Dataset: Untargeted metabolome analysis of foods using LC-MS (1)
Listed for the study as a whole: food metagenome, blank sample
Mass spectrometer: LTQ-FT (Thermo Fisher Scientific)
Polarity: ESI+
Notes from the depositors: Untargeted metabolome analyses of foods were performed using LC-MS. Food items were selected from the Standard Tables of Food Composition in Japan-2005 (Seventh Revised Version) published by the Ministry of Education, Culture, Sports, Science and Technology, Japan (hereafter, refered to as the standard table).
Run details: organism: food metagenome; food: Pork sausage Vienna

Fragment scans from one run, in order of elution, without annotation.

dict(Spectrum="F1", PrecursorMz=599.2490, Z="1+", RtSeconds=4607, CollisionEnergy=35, x=[304.2180,319.2798,403.1837,418.2493,448.3569,464.2620,465.3430,498.5905,525.5783,527.4361,537.5404,543.3395,554.3475,555.4100,557.4473,563.3146,571.3609,572.4841,580.3538,581.3514,582.4450,584.3403], i=[19,5,4,20,4,35,19,4,4,3,6,4,8,20,3,9,100,23,6,70,6,13])

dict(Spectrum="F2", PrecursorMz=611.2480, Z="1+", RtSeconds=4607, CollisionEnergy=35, x=[254.1394,299.1611,300.0995,304.1952,313.1609,314.1913,325.2213,385.9974,387.0450,430.3550,431.3570,476.2480,477.3235,549.4016,567.4747,568.4825,583.3452,584.3828,593.3572,594.3128,596.1965,597.1744], i=[4,44,8,3,12,4,20,6,5,25,8,100,61,4,6,5,19,15,10,17,3,4])

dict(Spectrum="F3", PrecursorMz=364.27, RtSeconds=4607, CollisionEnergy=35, x=[120.9373,127.9167,132.9937,135.0137,151.0765,206.9594,213.0702,259.1553,297.9275,308.3400,314.2762,315.2792,323.1684,332.0948,333.0789,334.3855,341.6989,344.3210,346.1851,347.0118,349.0912,350.2280], i=[6,7,7,9,13,7,8,7,15,10,6,11,21,9,6,10,11,7,100,17,9,6])

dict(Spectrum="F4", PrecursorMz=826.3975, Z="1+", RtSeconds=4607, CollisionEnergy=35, x=[241.0444,268.8839,433.1483,530.1829,547.4824,551.4158,590.6111,619.2547,642.7645,682.8338,690.2122,706.4608,728.4112,739.6646,762.1631,763.4903,764.2404,790.3362,794.7728,804.0632,810.5127,812.0232], i=[60,28,46,25,22,76,100,57,33,34,45,25,39,37,20,43,32,23,25,66,67,18])

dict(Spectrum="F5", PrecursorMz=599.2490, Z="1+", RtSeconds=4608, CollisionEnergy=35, x=[304.3312,319.1635,418.3062,419.3593,448.5366,464.4097,465.3134,466.3157,499.4037,526.4164,527.3458,543.2943,553.1760,554.2756,555.3792,556.5854,571.3918,572.4056,581.3484,582.3543,583.2524,584.2645], i=[19,5,21,12,5,21,24,9,10,5,8,5,6,14,14,7,100,39,56,40,5,7])

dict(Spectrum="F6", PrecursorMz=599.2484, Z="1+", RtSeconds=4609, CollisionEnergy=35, x=[304.2563,418.4276,448.2023,461.3534,464.3646,465.3415,466.2137,528.5991,539.3750,553.2218,555.4782,557.4053,571.3356,572.4180,580.3983,581.3497,582.3878,584.3972], i=[17,19,5,4,24,14,5,4,4,5,15,3,100,20,4,40,11,7])

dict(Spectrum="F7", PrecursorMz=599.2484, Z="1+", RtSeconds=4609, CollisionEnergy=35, x=[296.2193,304.1696,305.1670,418.2795,419.4195,464.2294,465.2491,466.3149,475.2656,553.3117,554.6445,555.3652,556.4045,563.3802,564.4197,571.3492,572.3535,573.3980,581.3290,582.3033,583.2811,584.3642], i=[3,22,5,16,4,27,22,7,4,4,5,12,6,5,3,100,35,4,39,21,4,8])

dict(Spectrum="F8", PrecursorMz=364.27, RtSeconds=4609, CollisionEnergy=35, x=[153.1320,191.2104,245.0779,262.2830,277.2371,279.1837,284.0318,293.9684,300.8051,312.1410,315.2016,317.9924,320.0347,320.9026,323.2747,328.2870,329.1348,333.2201,346.2360,347.0077,349.3192,350.2212], i=[16,8,9,19,12,8,8,12,18,7,9,8,17,10,35,34,17,21,100,49,14,14])

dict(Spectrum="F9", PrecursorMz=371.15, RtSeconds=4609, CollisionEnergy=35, x=[134.9584,235.0206,303.1556,321.1190,335.2452,353.1517], i=[3,6,18,15,4,100])

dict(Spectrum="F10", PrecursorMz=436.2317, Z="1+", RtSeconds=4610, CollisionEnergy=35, x=[193.0867,369.1818,377.3510,386.8735,418.1319,419.3215,427.2568], i=[100,5,5,80,29,4,4])

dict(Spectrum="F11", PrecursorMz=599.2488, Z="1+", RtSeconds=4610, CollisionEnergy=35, x=[304.1910,305.2444,319.2667,390.2733,418.3351,419.2751,448.4086,464.2684,465.2668,466.4607,475.2805,554.3594,555.4163,556.4169,557.4249,571.3713,572.3616,581.4107,582.3769,583.4343,584.4374], i=[21,3,3,5,15,5,4,24,25,3,4,4,10,7,4,100,32,32,20,4,9])

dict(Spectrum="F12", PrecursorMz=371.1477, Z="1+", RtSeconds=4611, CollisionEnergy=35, x=[135.0735,235.0529,293.1727,303.1591,321.1834,335.1659,353.2754], i=[4,5,4,12,20,5,100])

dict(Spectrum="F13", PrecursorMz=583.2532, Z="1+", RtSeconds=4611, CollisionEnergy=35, x=[297.1294,343.1987,402.3452,417.3884,418.4315,523.3486,524.2946,539.3528,547.1714,548.2759,564.2015,565.3123,566.3682,567.6694,568.3727,569.3996], i=[8,25,23,3,4,8,3,6,6,11,5,100,21,10,69,14])

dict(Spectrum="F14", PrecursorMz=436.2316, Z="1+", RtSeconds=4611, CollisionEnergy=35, x=[132.9764,193.0125,235.0588,275.2491,323.0461,339.2883,375.8402,387.0508,394.3013,400.0962,418.3219,419.2066,420.9910], i=[5,100,3,3,7,4,3,86,5,4,13,5,7])

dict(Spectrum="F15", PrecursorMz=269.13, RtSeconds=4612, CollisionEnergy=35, x=[241.1163,251.1645,254.0756], i=[27,10,100])

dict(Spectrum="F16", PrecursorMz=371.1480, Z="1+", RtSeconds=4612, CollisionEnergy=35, x=[134.9558,205.1024,235.0565,249.0515,303.2083,321.1598,335.1634,353.1356], i=[5,3,3,4,10,22,6,100])

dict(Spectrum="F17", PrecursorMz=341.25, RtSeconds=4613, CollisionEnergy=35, x=[247.1500,281.1935,323.3091], i=[5,5,100])

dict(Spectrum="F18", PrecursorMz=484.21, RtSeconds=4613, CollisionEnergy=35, x=[211.2044,227.1300,303.1166,322.2477,343.2755,375.3718,392.8549,399.3173,407.0316,424.3112,433.2808,437.9978,440.4856,448.3333,449.3957,451.3273,453.0471,456.3855,459.2119,466.2790,467.1320,470.2502], i=[8,8,23,7,69,7,13,10,9,8,12,12,8,100,30,14,15,23,23,61,33,9])

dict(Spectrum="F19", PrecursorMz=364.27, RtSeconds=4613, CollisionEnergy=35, x=[148.9715,177.1459,191.0378,193.1199,202.0831,244.0912,290.2545,298.2246,304.2503,306.2973,317.2203,318.8035,319.8243,321.7844,323.0324,328.3570,333.1364,334.9694,346.2232,347.2460,349.1186,350.1217], i=[9,8,8,10,9,9,9,33,15,10,34,35,28,12,28,41,8,10,100,54,58,10])

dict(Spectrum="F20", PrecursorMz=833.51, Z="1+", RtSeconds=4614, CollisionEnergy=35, x=[312.3564,315.1141,343.1692,425.8521,428.4629,429.3275,432.1838,459.0895,462.8717,496.2761,517.5074,533.2076,535.5693,551.2335,573.6099,651.3349,760.9084,797.0137,798.0881,801.6774,815.4067,816.4713], i=[3,6,9,5,7,13,3,8,8,7,10,6,5,3,4,3,3,8,5,19,100,89])

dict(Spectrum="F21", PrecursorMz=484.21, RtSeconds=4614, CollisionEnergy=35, x=[174.2133,181.0805,195.1214,249.1907,300.9211,302.8036,343.1940,380.7827,388.1258,399.2148,402.2443,403.8015,411.3768,448.2861,449.4541,452.5009,456.5083,457.1195,466.2253,467.0718,469.2581,470.2260], i=[6,9,7,8,8,9,100,28,6,8,7,9,14,92,16,6,6,6,38,29,6,7])

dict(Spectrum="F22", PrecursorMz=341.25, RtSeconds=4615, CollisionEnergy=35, x=[281.3375,305.3116,323.2690], i=[5,4,100])

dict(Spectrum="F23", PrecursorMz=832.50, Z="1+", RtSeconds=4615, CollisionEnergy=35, x=[279.2663,304.9647,343.0927,402.9998,427.3763,428.3654,431.3926,473.4548,491.0240,502.3789,623.2070,629.6156,651.9938,678.4549,768.7065,797.0812,803.6364,815.1204], i=[12,8,7,13,23,36,6,8,10,19,6,4,6,5,10,16,5,100])

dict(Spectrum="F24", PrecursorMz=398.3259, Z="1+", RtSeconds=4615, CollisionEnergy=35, x=[153.0850,181.1896,237.0219,339.2601,351.2458,366.3484,370.0767,380.2873,381.2946,384.2331], i=[4,4,11,100,4,5,6,14,6,3])

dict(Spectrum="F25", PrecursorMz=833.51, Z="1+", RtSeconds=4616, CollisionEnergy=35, x=[265.1642,280.1705,308.9917,358.2959,359.2879,397.1817,427.1411,428.3469,429.3901,485.3967,529.1816,533.4612,577.1588,669.6409,711.3427,728.3682,772.3380,797.6704,801.5436,802.6326,815.3941,816.3976], i=[11,3,6,4,3,4,8,3,9,3,5,3,3,5,4,3,3,5,15,3,100,65])

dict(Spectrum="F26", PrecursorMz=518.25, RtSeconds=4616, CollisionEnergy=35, x=[194.1110,252.0903,305.7469,306.3760,307.0059,358.6855,361.4213,363.0577,379.4337,401.2856,448.7507,474.7732,475.7264,476.4405,489.1379,490.4340,499.5522,500.1679,502.1495], i=[6,3,4,5,58,6,5,3,5,4,3,4,8,5,4,6,25,100,5])

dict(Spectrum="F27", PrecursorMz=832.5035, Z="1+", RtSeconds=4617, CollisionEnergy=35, x=[265.1705,295.1878,387.2512,427.1987,428.2227,441.1480,489.4087,683.4720,690.2770,711.4245,768.5318,771.5339,788.3745,796.5537,814.7123,815.3243], i=[5,3,4,9,16,6,3,6,3,5,4,4,8,4,18,100])

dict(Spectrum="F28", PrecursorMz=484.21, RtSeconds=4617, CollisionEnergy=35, x=[227.2142,287.3534,301.0646,303.3471,304.3323,343.2479,362.3128,398.9544,411.3064,412.2223,422.8586,424.1101,439.2268,440.1041,442.3876,448.2432,449.2808,450.2290,450.8366,465.0478,466.2309,467.2766], i=[10,5,6,12,6,39,6,10,12,10,8,11,7,8,7,100,12,5,7,6,55,32])

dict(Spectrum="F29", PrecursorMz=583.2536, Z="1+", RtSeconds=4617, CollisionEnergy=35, x=[297.1055,343.3325,352.2571,402.2833,403.3151,523.4065,524.3809,539.2470,548.2822,549.3601,553.4196,565.3638,566.3723,568.2719,569.3615,570.3994], i=[3,6,3,17,8,5,5,3,9,5,3,100,47,92,36,4])

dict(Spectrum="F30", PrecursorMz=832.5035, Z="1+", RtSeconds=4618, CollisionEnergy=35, x=[428.9020,447.3193,711.3641,712.1395,745.9871,771.1691,787.6841,789.5801,801.4281,802.5059,815.2769,816.3709], i=[5,5,5,4,3,5,4,3,20,3,100,27])

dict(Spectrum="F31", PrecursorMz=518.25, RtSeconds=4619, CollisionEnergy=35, x=[190.1792,192.9691,194.2337,299.3126,305.8952,306.9368,348.2463,358.4316,409.0698,415.1309,421.9492,432.4182,456.0790,471.7464,473.3854,486.1818,487.3358,490.2106,499.4742,500.1438,501.2924,503.5281], i=[6,4,4,4,9,44,7,9,8,4,5,4,4,4,17,5,14,8,17,100,14,16])

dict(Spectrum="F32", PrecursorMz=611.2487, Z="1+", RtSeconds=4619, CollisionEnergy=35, x=[299.2675,386.2111,476.2416,583.4155,593.3793], i=[5,4,100,19,7])

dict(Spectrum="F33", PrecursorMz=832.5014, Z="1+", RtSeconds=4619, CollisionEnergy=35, x=[269.2813,327.3121,401.0311,427.3539,428.1401,447.1101,489.5129,639.5495,650.3417,727.0229,797.3604,815.2063], i=[12,3,3,9,15,7,4,3,3,9,4,100])

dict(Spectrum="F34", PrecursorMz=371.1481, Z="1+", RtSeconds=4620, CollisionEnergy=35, x=[304.2647,322.2082,336.3134,354.0753], i=[11,18,5,100])

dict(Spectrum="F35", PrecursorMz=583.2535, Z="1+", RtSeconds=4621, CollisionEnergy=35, x=[402.2954,403.3049,510.3307,523.4140,548.2650,549.3398,565.3138,566.3672,568.2752,569.3176,570.4569], i=[18,5,3,7,10,4,96,52,100,38,5])

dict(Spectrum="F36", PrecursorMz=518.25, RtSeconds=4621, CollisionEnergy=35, x=[190.1821,192.8114,194.2269,195.1544,306.7153,337.7827,347.8684,364.0037,404.4326,405.0522,412.0955,455.3306,467.3166,469.5081,472.6602,480.4247,486.3774,489.3215,495.6889,499.7070,500.3901,501.3620], i=[4,5,9,4,67,9,4,5,9,9,6,13,4,4,19,7,12,5,16,100,33,16])

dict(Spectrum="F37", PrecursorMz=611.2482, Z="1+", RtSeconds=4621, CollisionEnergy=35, x=[299.1888,386.2978,430.2111,450.3457,476.2863,583.4069,593.4565], i=[6,7,3,4,100,23,6])

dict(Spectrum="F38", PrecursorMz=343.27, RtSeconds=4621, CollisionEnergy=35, x=[315.1513,325.2757], i=[4,100])

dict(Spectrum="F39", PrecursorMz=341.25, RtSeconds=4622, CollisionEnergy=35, x=[305.3263,323.2563], i=[4,100])

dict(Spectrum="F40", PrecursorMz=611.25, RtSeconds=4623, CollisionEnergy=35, x=[299.1520,325.0658,386.3362,430.0821,450.2991,476.2680,583.3958,593.2858], i=[6,3,6,3,4,100,27,10])

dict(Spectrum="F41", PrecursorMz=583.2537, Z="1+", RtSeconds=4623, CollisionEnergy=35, x=[402.2785,403.3005,524.4044,549.3011,550.2655,566.3394,567.3531,569.2586,570.4307], i=[4,13,6,10,3,100,38,100,22])

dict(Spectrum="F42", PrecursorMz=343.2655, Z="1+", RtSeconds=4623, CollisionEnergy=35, x=[315.2921,325.2618], i=[3,100])

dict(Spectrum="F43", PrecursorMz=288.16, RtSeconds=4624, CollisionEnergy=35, x=[85.9423,134.9658,175.0461,203.0020,270.2715], i=[17,21,4,100,8])

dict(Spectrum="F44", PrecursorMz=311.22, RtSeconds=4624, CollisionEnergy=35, x=[197.1946,211.1350,251.1250,253.1967,275.1561,293.2646,296.2496], i=[4,4,3,11,18,100,4])

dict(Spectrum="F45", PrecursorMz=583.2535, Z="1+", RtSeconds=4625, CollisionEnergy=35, x=[402.3777,403.2823,524.3726,549.4066,554.4041,566.3270,567.3573,568.3422,569.3481,570.3457], i=[6,14,6,12,3,100,35,8,98,25])

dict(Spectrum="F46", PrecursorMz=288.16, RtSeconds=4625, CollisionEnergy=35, x=[85.9404,135.0246,202.9937,270.0937,271.0993], i=[20,29,100,7,4])

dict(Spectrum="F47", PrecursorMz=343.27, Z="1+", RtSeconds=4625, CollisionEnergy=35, x=[307.3364,315.1740,325.2649], i=[4,7,100])

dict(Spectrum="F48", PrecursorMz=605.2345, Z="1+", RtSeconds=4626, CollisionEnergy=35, x=[319.2323,395.2584,439.3909,440.3228,502.0236,532.5085,539.9382,543.2798,544.3641,545.3105,546.4957,561.3434,562.4277,583.3738,586.3038,587.2775,588.3173,589.3806,590.3538], i=[5,5,5,4,4,3,4,8,19,3,7,100,22,3,14,19,47,24,12])

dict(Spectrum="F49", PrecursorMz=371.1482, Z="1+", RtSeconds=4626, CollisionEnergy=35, x=[190.1027,236.0406,248.1247,250.1776,304.1412,322.1998,336.2637,341.0860,354.1686], i=[4,4,3,4,10,31,9,4,100])

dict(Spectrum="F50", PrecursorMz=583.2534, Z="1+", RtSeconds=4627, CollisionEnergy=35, x=[402.2861,403.3209,524.3398,540.3109,549.3465,550.2595,554.3476,566.3495,567.3430,569.2625,570.3260], i=[5,13,6,3,11,4,4,96,37,100,23])

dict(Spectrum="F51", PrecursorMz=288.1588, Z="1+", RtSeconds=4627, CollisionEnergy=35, x=[86.0259,135.0256,174.9006,203.0470,270.1924,271.0880], i=[16,25,6,100,6,3])

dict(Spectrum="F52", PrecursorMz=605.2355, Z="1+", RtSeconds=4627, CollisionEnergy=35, x=[309.2285,319.1472,395.1851,439.3685,440.2950,502.5012,517.4200,532.5159,543.3868,544.4350,545.6579,546.3914,547.3851,561.3151,562.4542,586.2737,587.3020,588.3499,589.2994,590.3549,595.4178], i=[4,6,4,5,6,5,5,6,8,9,5,11,4,100,29,16,24,58,18,7,5])

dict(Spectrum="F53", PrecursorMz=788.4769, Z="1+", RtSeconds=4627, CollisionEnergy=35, x=[255.0891,667.3637,770.8107,771.4796], i=[4,5,26,100])

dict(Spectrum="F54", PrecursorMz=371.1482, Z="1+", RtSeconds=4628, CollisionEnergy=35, x=[206.1054,249.1245,250.1465,293.9466,304.2438,321.2063,322.1659,336.3710,353.2350,354.1832], i=[4,4,3,5,9,4,18,3,24,100])

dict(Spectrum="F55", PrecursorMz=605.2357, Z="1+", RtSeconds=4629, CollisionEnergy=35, x=[319.2242,380.2966,395.2662,437.3756,438.1683,439.2706,517.2724,518.4600,526.2919,543.2869,544.4792,545.3875,546.3975,561.3371,562.3829,586.2649,587.3277,588.2914,589.2984,590.3282,591.2663], i=[5,4,4,4,4,5,7,6,4,12,14,3,8,100,30,11,19,67,20,10,6])

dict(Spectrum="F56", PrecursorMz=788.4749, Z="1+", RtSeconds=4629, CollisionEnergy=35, x=[269.2901,533.1229,577.3002,665.3151,727.4407,752.2891,770.7034,771.3261], i=[4,5,4,4,5,4,17,100])

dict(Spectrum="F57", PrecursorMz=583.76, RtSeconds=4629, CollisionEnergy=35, x=[402.3022,403.3531,523.3411,524.3997,539.1512,548.3093,549.3928,565.3469,566.3340,568.2901,569.3162], i=[17,3,6,3,3,8,4,100,39,79,30])

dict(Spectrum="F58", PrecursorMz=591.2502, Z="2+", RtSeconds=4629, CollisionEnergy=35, x=[297.1486,464.2742,565.3751,566.5227,571.5061,581.4999,583.3922,599.3814], i=[4,16,23,6,10,4,100,47])

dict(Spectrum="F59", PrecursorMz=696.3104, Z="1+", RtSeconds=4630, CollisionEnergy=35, x=[369.1136,516.3936,583.4434,598.2733,652.3184,658.1973,659.9959,662.4463,672.7718,677.5610], i=[4,5,100,9,6,4,3,4,7,3])

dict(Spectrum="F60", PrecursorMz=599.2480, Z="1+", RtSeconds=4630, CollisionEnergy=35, x=[304.2917,418.2719,439.2056,448.2396,462.1804,464.2443,465.1926,476.2872,539.3254,552.3933,553.4237,555.4327,557.3341,570.2706,571.3184,572.4766,580.6743,581.3650,582.3298,584.3597], i=[4,7,3,9,5,100,7,8,4,4,5,8,28,7,79,3,7,35,4,5])

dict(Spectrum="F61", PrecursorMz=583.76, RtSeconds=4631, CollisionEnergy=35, x=[402.3096,403.3148,523.3965,524.3754,548.3287,549.2556,553.3906,565.3311,566.3635,568.3187,569.3367], i=[20,5,8,3,12,5,3,100,42,96,36])

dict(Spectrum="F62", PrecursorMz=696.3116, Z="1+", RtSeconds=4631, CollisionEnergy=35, x=[516.2915,531.2373,560.1479,583.4398,609.1155,622.0763,653.0617,658.5853,677.5686], i=[3,4,4,100,3,3,4,3,3])

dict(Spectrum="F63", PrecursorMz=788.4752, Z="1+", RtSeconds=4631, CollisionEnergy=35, x=[269.0949,353.1407,444.9355,533.1915,667.4431,683.3934,727.3770,771.3698], i=[6,4,3,3,7,4,4,100])
